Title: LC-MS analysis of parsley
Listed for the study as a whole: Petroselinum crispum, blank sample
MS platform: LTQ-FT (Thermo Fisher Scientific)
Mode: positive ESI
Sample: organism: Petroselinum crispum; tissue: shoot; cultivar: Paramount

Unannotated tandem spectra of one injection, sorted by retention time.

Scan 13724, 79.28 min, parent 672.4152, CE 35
655.433 727
654.665 905
654.030 1000
640.140 538
637.268 682
626.030 582
612.754 498
604.991 632
587.032 634
556.424 811

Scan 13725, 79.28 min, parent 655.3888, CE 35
638.399 1000
637.459 752
623.331 195
621.258 251
597.063 359
581.482 260
524.285 205
483.542 323
476.384 175
370.235 165

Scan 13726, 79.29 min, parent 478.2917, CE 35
468.986 15
460.230 1000
417.172 34
380.306 13
337.312 842
263.272 45
245.265 15

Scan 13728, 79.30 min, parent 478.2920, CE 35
460.235 1000
417.269 42
337.383 863
263.288 48
245.253 16

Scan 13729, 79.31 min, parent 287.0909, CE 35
215.081 20
203.012 1000
202.130 62
201.019 39

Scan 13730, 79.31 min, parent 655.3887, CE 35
639.374 318
638.513 1000
637.594 736
612.524 150
597.448 159
578.694 179
564.368 105
479.292 219
471.232 145
351.347 122

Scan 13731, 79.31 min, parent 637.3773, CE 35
619.265 201
618.437 48
577.285 66
495.291 49
475.285 176
457.412 489
439.238 232
409.439 47
331.032 60
313.288 1000

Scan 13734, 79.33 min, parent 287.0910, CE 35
215.009 19
203.009 1000
202.012 57
200.991 42

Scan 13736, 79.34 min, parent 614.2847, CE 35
596.320 942
595.477 1000
581.534 314
568.152 221
521.811 259
458.286 178
457.069 235
425.324 201
286.700 179
225.179 195

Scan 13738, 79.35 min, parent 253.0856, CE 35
238.104 244
234.997 366
231.959 71
225.154 223
224.094 80
197.044 112
195.226 82
167.120 83
150.983 1000
128.917 71

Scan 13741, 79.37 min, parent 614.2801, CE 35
596.384 381
595.446 1000
581.416 197
578.275 149
577.322 225
567.489 144
538.456 138
533.469 159
341.382 173
321.154 164

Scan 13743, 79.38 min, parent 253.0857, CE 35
238.048 168
235.117 408
225.195 203
224.266 76
211.079 74
197.150 78
169.117 74
151.984 79
150.964 1000
129.019 134

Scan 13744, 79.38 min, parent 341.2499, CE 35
325.240 491
307.070 17
284.318 238
283.275 1000

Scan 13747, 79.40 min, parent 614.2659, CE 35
596.592 1000
595.579 605
583.435 238
582.571 159
577.576 126
576.557 132
567.609 258
553.374 238
521.605 151
405.175 134

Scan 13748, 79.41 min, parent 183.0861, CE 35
168.095 16
164.960 1000
155.009 18
146.998 613
141.949 128
128.989 113
123.010 28
111.059 26
98.928 29
69.004 33

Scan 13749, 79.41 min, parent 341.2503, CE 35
325.282 363
324.398 63
307.300 17
284.313 197
283.284 1000

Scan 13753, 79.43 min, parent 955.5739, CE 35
937.541 511
936.681 530
919.155 537
844.619 198
815.520 201
798.165 210
797.287 408
613.796 203
478.148 1000
460.314 384

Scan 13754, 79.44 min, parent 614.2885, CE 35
596.384 488
595.403 1000
582.273 153
581.510 296
579.476 147
577.591 178
561.376 161
539.037 175
498.211 178
413.081 164

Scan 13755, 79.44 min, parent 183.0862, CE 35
168.174 13
164.954 1000
155.059 18
146.999 580
141.941 123
129.005 98
123.089 17
110.934 27
99.003 26
68.952 29

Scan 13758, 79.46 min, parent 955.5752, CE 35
943.670 136
937.371 259
936.336 125
894.086 118
807.436 127
792.519 106
660.583 82
625.320 115
478.313 1000
337.240 138

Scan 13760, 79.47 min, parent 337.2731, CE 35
319.303 1000
263.319 277
175.042 271
163.118 277
149.122 228
135.111 320
133.081 222
121.114 436
119.034 280
106.937 285

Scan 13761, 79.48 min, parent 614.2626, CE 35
596.522 486
595.415 1000
578.616 232
567.413 180
555.310 150
553.284 280
539.014 142
503.299 144
399.305 148
350.825 152

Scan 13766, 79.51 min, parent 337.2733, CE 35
319.366 1000
177.167 229
175.195 225
163.135 247
161.079 197
149.073 255
147.140 211
135.052 348
121.050 315
107.111 224

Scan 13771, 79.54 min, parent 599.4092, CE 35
581.488 600
580.578 180
563.498 144
507.595 854
441.482 140
427.402 184
419.309 163
391.347 384
299.290 226
221.130 1000

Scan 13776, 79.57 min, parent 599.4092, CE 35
581.584 632
580.864 200
507.398 837
427.369 174
419.403 153
391.412 360
365.282 120
299.319 175
221.123 1000
203.233 109

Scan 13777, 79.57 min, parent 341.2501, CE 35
323.233 1000
305.260 41
247.222 50
245.143 18
217.085 25
161.111 17
148.976 24
135.029 38
121.013 28
109.024 18

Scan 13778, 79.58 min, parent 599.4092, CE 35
582.504 319
581.501 676
563.521 152
508.442 188
507.347 635
453.380 120
419.460 148
391.347 382
221.063 1000
203.186 118

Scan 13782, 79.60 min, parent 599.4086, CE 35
581.515 797
580.819 175
507.369 1000
441.385 132
427.370 274
419.435 153
391.381 383
299.269 214
221.144 967
203.164 201

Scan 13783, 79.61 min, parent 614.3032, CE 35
596.618 551
595.620 1000
582.590 250
581.310 491
578.435 168
553.251 158
486.080 177
447.316 150
403.013 132
317.067 127

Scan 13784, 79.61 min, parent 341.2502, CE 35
323.234 1000
305.351 24
299.330 18
247.298 57
231.175 19
217.218 23
161.057 20
149.098 31
135.069 29
121.053 35

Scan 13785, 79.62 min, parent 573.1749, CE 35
555.403 54
554.542 34
527.321 80
489.261 50
465.867 19
299.361 19
287.130 1000
269.181 27
264.981 34
203.163 313

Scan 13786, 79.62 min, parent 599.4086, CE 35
582.589 293
581.513 748
508.496 266
507.413 857
427.295 164
419.339 142
391.270 425
299.204 202
221.099 1000
203.202 138

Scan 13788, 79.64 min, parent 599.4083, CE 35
582.477 296
581.471 624
508.398 262
507.373 779
427.325 217
419.507 140
391.290 429
299.288 127
247.181 113
221.137 1000

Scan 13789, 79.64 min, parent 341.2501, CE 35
323.237 1000
305.195 23
247.120 51
231.093 21
217.120 21
161.019 22
149.107 32
135.012 38
121.055 25
109.019 24

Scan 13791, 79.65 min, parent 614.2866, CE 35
596.316 811
595.396 1000
583.150 290
582.372 249
581.420 604
571.723 268
553.239 558
541.362 209
521.496 211
437.253 205

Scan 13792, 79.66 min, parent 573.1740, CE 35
555.403 33
554.638 25
527.240 57
489.246 27
287.110 1000
269.227 21
215.107 22
203.067 400
202.074 28
201.067 28

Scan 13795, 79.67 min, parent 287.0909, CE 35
214.997 20
203.016 1000
202.034 54
200.984 38

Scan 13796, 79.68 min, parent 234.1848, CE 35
122.081 1000
105.032 358

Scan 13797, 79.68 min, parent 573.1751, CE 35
555.348 27
527.201 80
489.244 45
299.170 19
287.214 1000
269.090 37
265.125 25
203.076 355
202.102 41
201.067 30

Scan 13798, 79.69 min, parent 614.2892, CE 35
596.426 303
595.581 1000
591.028 213
581.200 221
579.733 186
568.273 242
553.545 376
552.944 241
525.440 201
430.358 181

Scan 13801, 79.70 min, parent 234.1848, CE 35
122.007 1000
104.985 374

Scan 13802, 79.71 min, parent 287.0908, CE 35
215.078 17
203.007 1000
201.012 34

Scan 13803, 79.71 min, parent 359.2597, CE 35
323.359 779
314.288 1000
303.330 262
296.351 538
283.213 292
271.052 432
251.318 860
202.252 312
201.156 240
105.939 718

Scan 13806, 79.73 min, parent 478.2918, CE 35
460.298 1000
417.185 57
337.319 808
306.379 21
263.211 37
245.288 16
155.022 13

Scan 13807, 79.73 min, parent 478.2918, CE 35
461.270 402
460.208 1000
418.344 15
417.219 41
338.352 262
337.376 780
306.352 16
263.291 56
245.235 15

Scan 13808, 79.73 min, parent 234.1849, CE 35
122.004 1000
104.977 350
95.046 13

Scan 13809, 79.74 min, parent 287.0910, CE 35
215.098 20
203.011 1000
202.125 56
201.007 46

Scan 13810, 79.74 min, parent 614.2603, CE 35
604.476 488
596.403 606
595.350 1000
581.460 285
578.414 364
577.503 277
554.382 398
553.196 331
515.701 200
392.110 202

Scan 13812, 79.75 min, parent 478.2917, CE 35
461.334 250
460.264 1000
435.111 10
418.261 16
417.252 47
380.420 13
338.405 197
337.310 776
263.217 46
245.226 13

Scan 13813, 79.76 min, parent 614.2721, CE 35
598.647 309
596.322 775
595.427 1000
581.362 485
579.590 451
561.221 378
555.435 358
553.407 976
539.336 496
467.422 248

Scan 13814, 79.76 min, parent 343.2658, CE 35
325.300 1000
314.376 14
307.235 38
284.309 19
283.276 78
243.204 11
150.948 11

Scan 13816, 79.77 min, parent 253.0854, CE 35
238.101 142
235.153 362
225.124 364
224.063 647
217.102 83
207.239 73
167.062 67
152.056 64
151.023 1000
129.007 68

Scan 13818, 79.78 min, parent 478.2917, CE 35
461.234 438
460.268 1000
418.257 15
417.204 49
338.315 291
337.330 809
264.211 22
263.249 36
245.295 17

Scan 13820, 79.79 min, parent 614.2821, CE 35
596.467 559
595.453 1000
590.610 113
583.325 122
581.464 108
553.297 114
481.475 161
473.376 214
425.308 108
294.334 109

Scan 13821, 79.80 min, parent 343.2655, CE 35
325.302 1000
307.245 39
283.237 60

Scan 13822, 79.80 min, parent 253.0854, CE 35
238.109 135
235.157 367
225.147 309
224.088 1000
211.153 69
207.024 83
197.000 110
195.133 91
150.952 852
128.966 84

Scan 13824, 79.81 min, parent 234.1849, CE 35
217.157 20
179.068 56
123.008 1000
122.013 931
105.999 343
104.993 338
96.131 13
94.997 13

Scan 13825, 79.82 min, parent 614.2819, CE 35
604.428 298
597.237 141
596.419 796
595.360 1000
593.549 160
581.183 238
553.597 193
516.340 147
503.670 167
399.217 185

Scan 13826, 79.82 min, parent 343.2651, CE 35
325.290 1000
314.377 19
307.143 24
283.244 47
247.231 13

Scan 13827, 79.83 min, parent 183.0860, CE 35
164.969 1000
154.974 26
147.053 631
141.894 156
137.055 11
128.990 102
122.892 23
111.026 32
98.968 28
68.880 39

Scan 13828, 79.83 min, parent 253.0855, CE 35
238.189 159
235.199 378
225.057 411
224.158 646
197.147 153
196.125 66
151.998 69
151.037 1000
128.997 125
104.909 75

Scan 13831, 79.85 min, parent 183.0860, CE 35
168.059 14
164.972 1000
155.062 22
146.981 602
141.985 140
129.075 91
123.101 23
111.012 41
98.985 24
68.969 32

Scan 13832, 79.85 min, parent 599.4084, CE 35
583.380 199
582.416 1000
564.524 133
508.418 564
507.457 159
420.439 221
392.382 490
391.353 221
222.187 589
221.083 837

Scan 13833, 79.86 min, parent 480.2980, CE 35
462.284 1000
461.440 485
460.678 108
435.507 42
417.744 33
397.490 28
339.320 425
338.416 455
337.383 184
328.881 29

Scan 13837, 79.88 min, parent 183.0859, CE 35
168.115 13
164.966 1000
155.039 28
146.970 681
141.890 136
128.895 126
123.019 29
111.010 33
98.990 28
68.962 35

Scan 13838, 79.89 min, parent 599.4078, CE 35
583.529 251
582.491 1000
564.447 194
508.473 656
507.610 210
428.410 187
420.349 182
392.305 481
222.149 585
221.052 938

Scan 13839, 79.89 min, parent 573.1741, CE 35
555.426 67
489.165 41
288.157 259
287.090 1000
269.048 33
214.939 21
204.029 60
203.022 402
201.976 45
201.021 20

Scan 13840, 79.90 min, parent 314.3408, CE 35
300.177 24
299.267 15
296.352 1000
268.083 11

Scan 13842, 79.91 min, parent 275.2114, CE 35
266.048 115
257.160 1000
243.108 105
239.185 173
233.288 169
229.135 343
187.163 150
177.147 100
159.169 112
147.103 147

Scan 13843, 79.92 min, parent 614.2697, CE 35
597.576 123
596.494 532
595.435 1000
582.684 97
578.539 122
568.574 92
567.431 147
536.174 114
441.334 134
434.092 92

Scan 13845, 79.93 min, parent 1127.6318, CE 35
1109.814 430
1090.682 560
1054.588 396
1047.001 560
1026.902 536
964.510 809
944.322 1000
871.427 380
864.387 752
552.724 567

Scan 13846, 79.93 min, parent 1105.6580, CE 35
1089.870 756
1089.166 352
1087.525 641
1086.525 994
1069.348 501
1060.801 1000
977.401 365
946.708 749
943.775 767
912.390 450

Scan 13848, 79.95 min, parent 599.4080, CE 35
581.416 609
563.404 114
507.464 507
427.387 225
419.386 166
391.363 375
299.264 122
247.229 138
221.193 1000
203.124 138

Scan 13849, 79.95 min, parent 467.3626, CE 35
449.270 81
431.346 21
421.143 19
409.006 15
407.073 27
379.247 14
377.294 12
349.382 12
279.163 12
234.247 1000

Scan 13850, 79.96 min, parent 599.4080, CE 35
583.523 234
582.467 930
564.394 181
508.396 447
428.344 172
392.344 398
391.272 353
299.206 156
222.128 490
221.125 1000

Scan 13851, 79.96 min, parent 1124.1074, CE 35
1093.557 1000
1079.840 608
991.317 910
902.761 754
891.107 889
878.558 871
680.210 784
646.287 608
641.347 706
567.596 728

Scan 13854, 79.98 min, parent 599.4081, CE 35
581.444 527
563.549 117
507.378 462
427.441 219
419.354 179
391.287 342
299.249 141
247.216 128
221.200 1000
203.129 121

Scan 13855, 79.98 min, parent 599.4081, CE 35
582.508 186
581.438 479
508.495 149
507.367 460
427.359 161
419.278 203
391.333 484
299.330 142
221.105 1000
203.166 130

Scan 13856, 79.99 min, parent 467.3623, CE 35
459.101 14
457.964 15
450.391 18
449.281 38
407.282 22
393.251 13
372.192 13
234.231 1000

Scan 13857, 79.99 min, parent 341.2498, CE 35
323.259 1000
305.319 26
245.275 20
175.089 19
161.077 17
149.040 24
147.048 20
135.138 39
121.055 35
109.032 27

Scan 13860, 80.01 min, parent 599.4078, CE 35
581.579 627
507.369 647
427.367 289
419.440 144
391.360 394
373.320 123
299.250 141
221.185 1000
211.156 126
203.101 202

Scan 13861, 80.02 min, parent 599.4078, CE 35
582.453 228
581.504 591
508.429 135
507.371 509
427.362 223
419.301 166
391.296 390
247.131 132
221.082 1000
203.128 131

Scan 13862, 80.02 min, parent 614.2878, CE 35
596.924 134
596.256 324
595.405 1000
581.560 173
579.396 188
567.169 186
555.217 265
553.281 138
551.612 108
521.723 199

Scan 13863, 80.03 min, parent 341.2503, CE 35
323.258 1000
305.193 26
299.270 23
247.278 56
217.148 21
161.047 27
149.040 24
147.035 21
135.140 41
121.053 33

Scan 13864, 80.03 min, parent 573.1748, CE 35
555.365 46
554.529 49
489.248 39
287.094 1000
284.298 28
283.290 159
269.146 31
215.089 115
203.000 311
202.208 56

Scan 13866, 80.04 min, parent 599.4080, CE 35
582.478 275
581.463 746
508.519 192
507.422 558
427.458 199
419.382 158
391.324 463
299.241 177
247.141 137
221.098 1000

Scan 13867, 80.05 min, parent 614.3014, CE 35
597.310 182
596.365 482
595.542 1000
591.318 223
586.359 145
578.348 136
572.568 245
553.685 136
396.988 164
381.280 179

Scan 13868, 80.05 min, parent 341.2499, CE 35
323.272 1000
305.217 29
299.357 18
247.302 49
231.205 24
161.023 22
149.064 33
147.083 22
135.071 33
121.086 32

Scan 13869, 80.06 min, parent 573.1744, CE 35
555.367 34
554.494 24
489.233 50
287.107 1000
284.261 48
283.283 289
269.183 29
215.193 169
203.083 354
202.126 34

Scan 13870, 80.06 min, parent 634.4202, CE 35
616.374 1000
615.471 616
598.690 215
591.975 174
588.238 366
586.322 146
574.317 146
409.369 290
354.346 291
340.772 159

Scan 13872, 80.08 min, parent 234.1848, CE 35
121.988 1000
104.983 382

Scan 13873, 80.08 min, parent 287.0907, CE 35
215.083 22
203.013 1000
202.180 71
201.010 40

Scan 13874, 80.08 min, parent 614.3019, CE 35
596.531 979
595.539 1000
590.795 154
581.435 198
567.623 221
462.487 220
441.407 244
372.351 182
367.299 205
356.059 161

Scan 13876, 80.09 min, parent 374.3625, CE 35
356.419 581
326.395 1000
294.355 14
224.091 11
122.048 53
118.006 29

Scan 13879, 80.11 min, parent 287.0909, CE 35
215.001 21
203.025 1000
202.151 62
201.014 38

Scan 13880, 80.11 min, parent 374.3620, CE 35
365.045 15
356.422 531
338.389 73
330.321 13
326.402 1000
294.332 30
122.060 35
117.985 23

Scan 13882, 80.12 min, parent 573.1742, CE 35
555.533 22
554.731 50
489.218 30
287.110 1000
284.307 84
283.290 633
216.253 31
215.082 322
203.087 279
202.237 41

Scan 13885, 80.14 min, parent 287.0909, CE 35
215.039 21
203.017 1000
202.105 53
201.030 36

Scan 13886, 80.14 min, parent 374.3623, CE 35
357.399 17
356.382 1000
338.299 124
333.114 17
330.318 21
328.409 15
230.159 22
196.076 19
122.077 78
118.016 36

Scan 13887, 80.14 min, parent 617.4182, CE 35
599.486 1000
598.382 334
586.729 224
581.125 425
573.817 202
524.518 189
425.274 501
397.354 362
391.117 174
357.306 195
